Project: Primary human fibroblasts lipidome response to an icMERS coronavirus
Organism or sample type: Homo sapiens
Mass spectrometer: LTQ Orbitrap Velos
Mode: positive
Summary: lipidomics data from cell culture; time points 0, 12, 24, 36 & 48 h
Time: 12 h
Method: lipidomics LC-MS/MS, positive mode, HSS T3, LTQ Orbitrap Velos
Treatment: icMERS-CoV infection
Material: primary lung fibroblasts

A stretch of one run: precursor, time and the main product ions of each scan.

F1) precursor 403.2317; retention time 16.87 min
High [> 50 %] at m/z 329.254.
Mid [15–50 %] at m/z 386.346, 385.395, 361.354.
Low [≤ 15 %] at m/z 371.285, 359.309, 347.233, 345.305, 343.227, 328.000, 318.330, 302.273, 283.343, 276.271, 273.103, 270.322, 213.167, 195.111.

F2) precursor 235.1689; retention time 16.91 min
High [> 50 %] at m/z 217.154, 131.107.
Mid [15–50 %] at m/z 217.870, 193.045, 179.118, 177.103, 175.204, 151.161, 135.004, 118.137.
Low [≤ 15 %] at m/z 195.095, 165.153, 161.121, 143.168, 117.096, 111.150, 109.024, 97.134.

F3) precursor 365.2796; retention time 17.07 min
High [> 50 %] at m/z 347.329.
Mid [15–50 %] at m/z 329.293, 307.349.
Low [≤ 15 %] at m/z 347.945, 340.160, 333.292, 320.844, 319.397, 309.198, 277.167, 264.250, 253.161, 247.233, 244.239, 236.184, 223.096, 195.048, 169.062.

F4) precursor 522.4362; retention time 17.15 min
High [> 50 %] at m/z 505.423.
Mid [15–50 %] at m/z 289.169, 145.050.
Low [≤ 15 %] at m/z 504.294, 503.299, 433.412, 432.743, 361.319, 217.035.

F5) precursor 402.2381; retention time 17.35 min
High [> 50 %] at m/z 385.222.
Mid [15–50 %] at m/z 384.436, 373.457, 371.919, 357.210, 356.262, 346.243, 344.288, 342.239, 339.177, 283.284, 246.231, 113.004.
Low [≤ 15 %] at m/z 359.947, 330.973, 325.151, 318.228, 234.017.

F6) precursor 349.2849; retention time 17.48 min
High [> 50 %] at m/z 331.326.
Mid [15–50 %] at m/z 332.274, 235.249, 149.128, 123.096.
Low [≤ 15 %] at m/z 317.345, 314.351, 307.269, 303.357, 273.254, 268.301, 187.182, 165.141, 163.174, 151.155, 121.087, 111.042, 97.094.

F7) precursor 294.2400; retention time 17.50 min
High [> 50 %] at m/z 277.274, 276.151.
Mid [15–50 %] at m/z 286.352, 274.293, 259.289, 252.154, 238.178, 221.157, 135.058, 111.103.
Low [≤ 15 %] at m/z 249.170, 178.231, 174.070, 170.037, 153.084, 105.007, 101.085, 93.987.

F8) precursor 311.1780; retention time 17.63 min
High [> 50 %] at m/z 293.316, 233.209.
Mid [15–50 %] at m/z 275.313, 219.182, 207.234, 205.166, 181.168, 151.182, 135.042, 109.041, 105.054.
Low [≤ 15 %] at m/z 193.171, 191.207, 179.124, 177.186, 167.133, 165.183, 94.991.

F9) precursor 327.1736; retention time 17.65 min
High [> 50 %] at m/z 310.365, 309.185, 250.924.
Mid [15–50 %] at m/z 271.104, 249.136, 233.082, 223.102, 221.130, 209.128, 193.193, 184.085, 183.165, 177.129, 174.988.
Low [≤ 15 %] at m/z 295.084, 291.096, 285.196, 123.068.

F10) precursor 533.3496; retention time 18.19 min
High [> 50 %] at m/z 515.541.
Mid [15–50 %] at m/z 524.936, 473.349, 441.378, 417.261, 413.339, 193.156.
Low [≤ 15 %] at m/z 516.560, 498.521, 488.139, 479.690, 471.844, 461.687, 418.287, 401.258, 393.452, 293.296, 257.086.

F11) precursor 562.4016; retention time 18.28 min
High [> 50 %] at m/z 545.694, 544.567.
Mid [15–50 %] at m/z 551.900, 527.540, 526.766, 510.933, 506.322, 504.459, 502.058, 499.449, 481.436, 460.439, 419.344, 401.466, 389.343, 365.318, 302.299, 239.099.

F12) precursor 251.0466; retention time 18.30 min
High [> 50 %] at m/z 233.266.
Mid [15–50 %] at m/z 167.180.
Low [≤ 15 %] at m/z 214.154, 209.128, 208.016, 207.209, 195.025, 193.193, 191.199, 177.089, 175.042, 171.147, 151.102, 149.066, 139.138, 135.110, 95.011, 85.042.

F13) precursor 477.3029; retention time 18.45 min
High [> 50 %] at m/z 459.422, 421.298.
Mid [15–50 %] at m/z 460.436, 433.216, 420.345, 419.289, 417.378.
Low [≤ 15 %] at m/z 432.507, 431.424, 414.327, 409.258, 401.189, 373.261, 365.343, 358.086, 346.906, 342.884, 319.340.

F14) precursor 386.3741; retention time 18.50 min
High [> 50 %] at m/z 328.388.
Low [≤ 15 %] at m/z 370.242, 369.414, 351.367, 341.152, 337.302, 326.202, 323.336, 297.356, 287.269, 286.012, 284.928, 272.195, 245.178, 201.181, 190.160, 113.075, 88.002.

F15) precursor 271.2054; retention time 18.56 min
High [> 50 %] at m/z 253.318.
Mid [15–50 %] at m/z 254.269, 235.231, 211.068.
Low [≤ 15 %] at m/z 229.009, 225.266, 203.206, 201.221, 187.243, 185.134, 168.944, 161.028, 147.154, 140.052, 131.153, 129.012, 109.122, 81.079.

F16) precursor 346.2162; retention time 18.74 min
High [> 50 %] at m/z 311.329, 207.134.
Mid [15–50 %] at m/z 233.109, 208.139.
Low [≤ 15 %] at m/z 329.255, 308.369, 293.300, 286.111, 284.290, 247.187, 246.285, 244.245, 216.110, 213.272, 191.107, 186.787, 159.189, 99.049.

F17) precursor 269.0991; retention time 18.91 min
High [> 50 %] at m/z 251.191.
Low [≤ 15 %] at m/z 252.265, 241.271, 237.251, 227.189, 225.279, 210.178, 209.163, 201.174, 199.159, 191.207, 169.103, 155.109, 153.108, 151.059, 137.081, 123.094, 95.097.

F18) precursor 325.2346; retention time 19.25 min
High [> 50 %] at m/z 307.300.
Low [≤ 15 %] at m/z 293.292, 289.325, 284.356, 279.298, 267.286, 265.214, 259.275, 253.276, 241.259, 223.282, 211.167, 193.098, 181.235, 145.099, 123.051, 120.958, 81.039.

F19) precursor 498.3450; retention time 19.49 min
High [> 50 %] at m/z 480.406.
Mid [15–50 %] at m/z 184.090.
Low [≤ 15 %] at m/z 481.351, 478.497, 451.153, 438.332, 437.340, 435.407, 205.787, 186.136, 185.098, 106.020, 104.068.

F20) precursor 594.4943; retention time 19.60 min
High [> 50 %] at m/z 184.073.
Low [≤ 15 %] at m/z 536.571, 535.278, 510.409, 456.993, 414.399, 151.161, 145.123, 113.023, 104.107.

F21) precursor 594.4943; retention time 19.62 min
High [> 50 %] at m/z 577.517.
Mid [15–50 %] at m/z 576.671, 433.470, 289.327, 217.134, 145.075.
Low [≤ 15 %] at m/z 575.935, 558.750, 549.442, 535.414, 534.502, 505.528, 504.916, 503.790, 492.374, 487.218, 259.248, 184.045.

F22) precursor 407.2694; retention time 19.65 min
High [> 50 %] at m/z 303.026, 133.086.
Mid [15–50 %] at m/z 401.276, 361.701, 349.307, 296.683, 266.024, 109.100.

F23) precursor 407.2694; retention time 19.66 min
High [> 50 %] at m/z 389.420.
Mid [15–50 %] at m/z 347.350, 239.154.
Low [≤ 15 %] at m/z 377.441, 375.450, 366.129, 363.663, 361.362, 345.425, 333.326, 325.351, 310.264, 295.221, 285.178, 281.121, 221.241, 177.160, 148.999.

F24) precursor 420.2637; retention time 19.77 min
High [> 50 %] at m/z 403.375.
Mid [15–50 %] at m/z 388.373, 385.416, 375.464, 343.163, 290.271, 276.244.
Low [≤ 15 %] at m/z 411.897, 387.658, 361.156, 360.199, 357.265, 294.146, 288.166, 260.316, 212.189, 197.012, 115.034.

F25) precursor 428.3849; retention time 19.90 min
High [> 50 %] at m/z 411.375, 410.399.
Mid [15–50 %] at m/z 383.446, 365.453, 341.059, 319.125, 287.247, 270.295, 269.255.
Low [≤ 15 %] at m/z 393.462, 392.190, 382.036, 370.143, 369.390, 288.356, 220.222, 208.948, 203.162.

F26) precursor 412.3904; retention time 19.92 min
High [> 50 %] at m/z 395.461, 352.337, 269.177.
Mid [15–50 %] at m/z 377.392, 370.286, 367.400, 365.379, 354.368, 297.244.
Low [≤ 15 %] at m/z 355.167, 335.169, 334.171, 307.336, 299.361, 295.344, 255.154, 226.189, 221.111.

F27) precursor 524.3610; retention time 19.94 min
High [> 50 %] at m/z 506.377.
Mid [15–50 %] at m/z 463.294, 183.977.
Low [≤ 15 %] at m/z 507.327, 504.410, 489.506, 479.513, 474.414, 464.356, 461.655, 424.461, 186.028, 185.068.

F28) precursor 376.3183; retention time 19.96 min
High [> 50 %] at m/z 359.251, 358.375.
Mid [15–50 %] at m/z 335.181, 313.242, 263.222.
Low [≤ 15 %] at m/z 352.320, 348.324, 341.320, 340.350, 336.283, 330.012, 317.298, 293.276, 271.311, 267.279, 184.087, 123.103, 113.077.

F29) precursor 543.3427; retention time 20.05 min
High [> 50 %] at m/z 526.479, 508.499, 485.408.
Mid [15–50 %] at m/z 534.944, 531.900, 525.450, 496.478, 483.273, 423.389.
Low [≤ 15 %] at m/z 498.596, 484.549, 456.559, 451.114, 437.477, 373.170, 371.256, 367.404, 311.334.

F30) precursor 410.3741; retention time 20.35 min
High [> 50 %] at m/z 350.326.
Mid [15–50 %] at m/z 392.356, 352.347.
Low [≤ 15 %] at m/z 401.942, 393.300, 382.421, 377.846, 375.420, 369.279, 366.074, 365.248, 351.000, 308.280, 307.353, 238.163, 165.866, 149.034, 148.123.
